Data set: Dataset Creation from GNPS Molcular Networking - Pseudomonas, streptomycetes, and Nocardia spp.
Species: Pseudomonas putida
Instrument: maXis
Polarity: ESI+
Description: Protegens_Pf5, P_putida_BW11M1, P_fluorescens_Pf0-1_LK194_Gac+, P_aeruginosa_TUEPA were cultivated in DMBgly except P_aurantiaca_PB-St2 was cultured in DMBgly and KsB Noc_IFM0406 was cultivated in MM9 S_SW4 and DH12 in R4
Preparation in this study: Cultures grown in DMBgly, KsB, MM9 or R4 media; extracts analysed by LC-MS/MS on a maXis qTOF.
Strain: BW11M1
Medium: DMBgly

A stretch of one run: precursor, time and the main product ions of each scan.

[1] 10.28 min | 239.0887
# ProductMz	rel. int.
137.0236	100
192.0662	48
239.0890	21
146.0602	8
74.0595	6
193.0686	5
138.0268	5
102.0549	4
164.0702	4
120.0449	3
213.9227	2
109.0291	2
67.0545	2
91.0548	2
194.0454	2
130.0642	2
95.0595	2
221.1643	2
81.0689	2
118.0644	2
211.1175	1
57.0324	1
193.0161	1
144.0429	1
84.9592	1
169.9337	1
235.0569	1
213.0722	1

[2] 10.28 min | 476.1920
# ProductMz	rel. int.
340.1774	100
341.1809	22
257.1403	14
476.1938	12
224.1189	12
253.0828	5
220.0609	5
223.1191	4
107.0606	4
241.1458	4
211.1178	4
267.1247	3
342.1836	2
258.1437	2
359.1350	2
137.0229	2
296.1511	1
344.1721	1
225.1221	1
265.0615	1
239.1301	1
122.0721	1
95.0600	1

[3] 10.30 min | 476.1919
# ProductMz	rel. int.
340.1774	100
341.1805	22
476.1937	15
257.1404	14
224.1190	11
107.0604	6
223.1194	5
220.0610	5
253.0825	5
267.1248	4
241.1451	4
342.1834	3
258.1430	3
211.1125	2
225.1230	2
359.1350	2
239.1295	1
95.0604	1
137.0242	1
296.1513	1
344.1729	1
122.0714	1

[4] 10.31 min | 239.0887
# ProductMz	rel. int.
137.0237	100
192.0661	50
239.0909	20
193.0700	7
146.0598	6
130.0659	6
138.0268	5
74.0596	4
136.0390	4
95.0601	4
81.0335	4
160.0760	4
102.0552	3
164.0710	3
120.0452	3
112.0878	3
198.0212	2
213.9230	2
210.9935	2
84.9599	2
165.0727	2
93.0585	2
95.0849	2
228.1113	2
147.0418	2
69.0697	2
223.1236	2
102.0209	2

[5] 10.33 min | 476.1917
# ProductMz	rel. int.
340.1775	100
341.1808	23
476.1939	16
257.1402	14
224.1189	10
107.0605	6
223.1197	5
220.0610	4
253.0826	4
241.1453	4
267.1248	3
342.1830	3
211.1117	2
258.1435	2
137.0236	2
225.1223	2
359.1366	2
296.1512	2
122.0719	1
239.1298	1
95.0608	1

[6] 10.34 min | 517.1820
# ProductMz	rel. int.
211.1194	100
362.1143	34
390.1090	25
307.0721	14
212.1223	11
363.1177	8
128.0819	6
347.1358	6
391.1127	6
382.1879	4
95.0607	3
308.0760	3
517.1823	3
325.0825	3
112.0872	3
378.1096	2
364.1245	2
281.0925	1
237.0978	1
299.1500	1
392.1143	1
138.0667	1

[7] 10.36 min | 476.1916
# ProductMz	rel. int.
340.1772	100
341.1804	23
476.1934	16
257.1401	13
224.1187	10
107.0605	6
253.0823	4
223.1190	4
220.0607	4
267.1245	4
241.1451	4
342.1837	3
211.1118	2
258.1431	2
137.0235	2
359.1358	2
225.1223	2
239.1300	2
296.1511	2
122.0711	2
95.0603	1

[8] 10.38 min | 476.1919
# ProductMz	rel. int.
340.1772	100
341.1805	22
476.1939	16
257.1400	14
224.1188	10
107.0606	6
253.0824	5
223.1194	4
220.0611	4
267.1245	4
241.1451	4
211.1116	3
342.1827	2
258.1429	2
225.1224	2
137.0239	2
359.1353	2
296.1513	2
239.1297	2
95.0604	1
122.0713	1

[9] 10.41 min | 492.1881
# ProductMz	rel. int.
338.1617	100
222.1028	48
211.1194	38
339.1649	22
255.1246	21
210.1030	21
237.1140	11
238.1212	10
267.1246	10
373.1137	9
220.0614	9
128.0823	8
223.1062	8
474.1783	8
212.1223	6
195.0931	6
95.0606	4
208.0868	4
374.1187	4
340.1701	4
137.0235	4
256.1276	4
239.1279	3
310.1685	3
246.0393	3
280.0613	3
363.0993	3
112.0874	3

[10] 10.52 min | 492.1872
# ProductMz	rel. int.
338.1617	100
255.1244	44
222.1032	24
339.1650	23
474.1782	17
220.0612	8
239.1295	8
256.1279	7
211.1195	7
265.1089	5
223.1073	5
475.1811	5
210.1028	4
237.1142	4
209.0951	4
208.0872	2
340.1685	2
137.0240	2
238.1195	2
373.1147	2
195.0922	1
128.0823	1
240.1332	1
266.1118	1
212.1224	1
221.0637	1
294.1347	1

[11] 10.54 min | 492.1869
# ProductMz	rel. int.
338.1618	100
255.1247	46
222.1032	25
339.1651	23
474.1781	16
220.0609	9
239.1299	8
256.1279	8
475.1814	6
211.1196	5
265.1093	5
223.1079	5
237.1141	4
209.0949	3
137.0236	3
210.1033	3
340.1684	3
195.0923	2
208.0873	2
128.0822	2
238.1196	2
294.1361	1
145.0765	1
373.1161	1
240.1330	1
476.1848	1

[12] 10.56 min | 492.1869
# ProductMz	rel. int.
338.1617	100
255.1246	49
222.1030	23
339.1650	23
474.1780	17
220.0608	9
239.1295	8
256.1277	8
475.1811	6
211.1196	5
265.1088	5
237.1141	4
223.1073	4
210.1028	4
209.0950	4
137.0235	3
340.1675	2
208.0876	2
195.0922	2
240.1323	2
294.1366	1
373.1152	1
221.0646	1
128.0818	1
238.1192	1
476.1837	1
145.0762	1

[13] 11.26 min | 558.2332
# ProductMz	rel. int.
422.2195	100
211.1199	86
558.2365	36
347.1355	29
423.2225	28
339.1819	25
212.1078	13
212.1231	8
184.1119	8
128.0825	7
340.1858	7
220.0603	7
312.1133	6
306.1615	6
424.2259	5
348.1400	5
323.1856	4
130.0657	3
349.1656	3
188.0702	3
233.1000	2
418.1055	2
95.0606	2
215.0493	2
362.1507	2
374.1478	2
374.1203	2
424.1973	2

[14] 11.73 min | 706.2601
# ProductMz	rel. int.
211.1195	100
347.1360	33
706.2623	22
474.1765	15
589.2043	10
212.1230	9
128.0820	9
347.1026	7
496.1630	7
348.1392	6
497.1661	5
502.1712	4
475.1827	4
237.0989	4
417.1040	3
590.2067	3
346.1288	3
518.2030	3
243.0770	3
520.1808	2
498.1688	2
95.0600	2
514.1745	2
264.0657	2
503.1769	1
213.1230	1
516.1542	1
476.1927	1

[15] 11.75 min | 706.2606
# ProductMz	rel. int.
211.1195	100
347.1359	30
706.2634	21
474.1787	15
589.2057	13
212.1226	11
128.0824	8
348.1393	7
347.1035	7
496.1614	5
475.1822	4
237.0991	3
502.1712	3
590.2083	3
95.0600	3
520.1841	3
497.1667	3
518.2048	2
346.1288	2
417.1016	2
243.0782	2
476.1919	2
516.1544	2
348.1071	1
571.2260	1
503.1709	1
389.1119	1
130.0653	1

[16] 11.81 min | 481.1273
# ProductMz	rel. int.
324.0761	100
306.0652	79
250.0392	40
232.0285	36
214.0175	34
268.0499	32
131.0017	23
407.0925	21
389.0814	20
307.0690	20
325.0790	16
211.1196	14
149.0126	13
359.1028	12
316.0681	8
215.0218	8
95.0603	7
408.0978	6
233.0318	5
390.0842	5
130.0659	4
308.0704	4
269.0526	4
188.0384	3
347.1065	3
251.0446	3
234.0345	3
328.0699	3

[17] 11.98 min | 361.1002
# ProductMz	rel. int.
225.0851	100
261.1026	64
361.1012	22
231.1142	18
313.1202	17
211.1191	16
262.1059	14
285.1026	13
190.0863	12
130.0654	10
216.0883	10
226.0881	9
188.0706	7
199.0867	6
312.1143	6
328.1440	5
314.1243	5
269.1087	4
273.1025	4
232.1159	3
257.1086	3
359.1194	3
181.0760	3
217.0953	3
144.0452	3
184.0629	3
284.1190	3
286.1086	3

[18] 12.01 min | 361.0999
# ProductMz	rel. int.
225.0851	100
261.1026	71
211.1195	19
262.1066	16
190.0865	15
313.1208	12
199.0881	10
216.0888	9
130.0654	9
285.1024	8
231.1140	7
312.1132	7
226.0879	7
181.0768	6
361.1010	5
95.0603	5
269.1075	5
257.1048	4
271.0882	4
286.1060	4
314.1267	4
144.0813	4
144.0441	4
188.0713	4
184.0629	4
120.0455	3
189.0738	3
137.0227	3

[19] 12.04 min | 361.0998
# ProductMz	rel. int.
225.0854	100
261.1031	40
190.0865	12
216.0898	10
211.1195	10
313.1194	9
130.0652	9
226.0880	9
199.0866	8
262.1048	7
312.1142	7
361.1015	6
231.1138	6
285.1027	5
188.0706	5
144.0455	4
184.0628	3
112.0867	3
95.0600	3
269.1096	3
146.0596	2
286.1042	2
201.0661	2
171.0922	2
185.0703	2
232.1162	2
259.1244	2
314.1260	2

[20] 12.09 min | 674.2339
# ProductMz	rel. int.
516.1522	100
211.1197	38
517.1553	32
389.0775	12
128.0820	8
518.1591	5
212.1225	4
306.0406	3
390.0804	3
464.1246	3
324.0513	2
347.1029	2
347.1358	2
419.1018	1
95.0604	1
474.1792	1
465.1272	1
278.0458	1

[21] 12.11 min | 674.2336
# ProductMz	rel. int.
516.1521	100
211.1194	33
517.1555	31
389.0774	13
128.0821	8
518.1595	6
212.1217	4
306.0401	4
390.0813	3
464.1247	3
347.1359	2
347.1034	2
324.0505	2
419.1040	2
474.1768	1
519.1615	1
95.0608	1

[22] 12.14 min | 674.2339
# ProductMz	rel. int.
516.1522	100
211.1196	36
517.1559	32
389.0776	12
128.0823	9
518.1592	5
212.1227	4
464.1254	3
306.0396	3
390.0804	3
347.1033	2
324.0505	2
347.1360	2
474.1777	2
419.1042	2
465.1275	1
95.0607	1
674.2351	1
307.0435	1

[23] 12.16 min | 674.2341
# ProductMz	rel. int.
516.1524	100
211.1195	45
517.1560	30
389.0776	11
128.0824	9
212.1226	6
518.1610	6
464.1256	4
347.1352	4
306.0400	4
347.1037	3
390.0813	3
419.1042	2
324.0502	2
674.2375	2
474.1761	2
331.1083	2
95.0601	1
347.0674	1
502.1401	1
519.1599	1
420.1059	1

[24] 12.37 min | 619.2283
# ProductMz	rel. int.
211.1195	100
347.1357	32
502.1731	29
347.1029	14
212.1220	13
128.0821	13
474.1779	9
503.1760	9
245.1076	7
348.1386	6
619.2316	6
375.0981	5
292.0612	4
264.0661	4
95.0604	3
476.1937	3
475.1808	3
273.1031	2
409.1184	2
348.1045	2
112.0873	2
504.1790	2
237.0990	1
260.0583	1
302.0709	1
477.1971	1
359.1346	1

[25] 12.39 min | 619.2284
# ProductMz	rel. int.
211.1194	100
347.1356	35
502.1732	30
128.0821	16
347.1035	13
212.1223	12
474.1777	11
503.1758	9
348.1388	8
245.1076	6
619.2305	6
375.0974	5
476.1931	4
292.0605	3
95.0605	3
348.1064	3
273.1024	3
475.1809	3
409.1178	3
264.0662	3
112.0874	2
504.1798	2
246.1114	1
237.0990	1
359.1366	1

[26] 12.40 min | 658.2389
# ProductMz	rel. int.
211.1194	100
500.1570	27
128.0820	19
212.1224	11
501.1625	10
502.1709	8
658.2432	7
488.1945	6
448.1304	6
292.0613	5
347.1338	4
158.0841	4
527.2408	4
251.1292	3
95.0603	3
112.0881	2
304.0609	2
503.1731	2
387.0986	2
145.0769	2
130.0653	2
518.1689	2
414.1104	2
449.1313	2
544.1856	2
331.0723	2
489.1980	1
252.1346	1

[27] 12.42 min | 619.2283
# ProductMz	rel. int.
211.1194	100
347.1355	34
502.1729	31
128.0822	17
347.1033	14
212.1227	11
474.1781	10
503.1764	9
245.1080	6
348.1384	6
619.2305	5
375.0983	5
95.0603	4
476.1927	3
475.1812	3
348.1058	3
273.1023	3
292.0602	3
409.1193	3
264.0658	3
504.1792	2
246.1109	2
112.0863	1
110.0716	1
376.1014	1
274.1094	1
130.0652	1
477.1970	1

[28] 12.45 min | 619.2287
# ProductMz	rel. int.
211.1193	100
347.1354	36
502.1730	31
128.0822	14
347.1035	13
474.1783	12
212.1227	10
503.1763	9
348.1387	8
245.1083	6
375.0975	5
619.2305	5
292.0613	3
95.0605	3
348.1062	3
476.1931	3
273.1028	2
409.1197	2
475.1814	2
264.0651	2
112.0871	2
504.1778	1
237.0983	1
477.1955	1
359.1357	1
144.0443	1
213.1236	1

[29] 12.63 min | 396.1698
# ProductMz	rel. int.
209.1079	100
188.0710	29
210.1113	13
146.0606	10
211.1188	5
189.0744	4
267.1134	3
260.0607	3
242.0484	2
130.0655	2
273.1034	2
144.0820	1
396.1705	1
257.1075	1
118.0657	1
147.0637	1
226.0825	1
95.0613	1

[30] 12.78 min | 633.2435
# ProductMz	rel. int.
347.1032	100
474.1781	66
211.1193	37
348.1067	24
475.1812	22
264.0658	14
128.0822	8
319.1089	5
212.1224	4
476.1854	4
282.0765	3
265.0694	3
349.1088	3
338.1620	1
320.1115	1
516.1887	1
127.0739	1
110.0717	1
347.1355	1
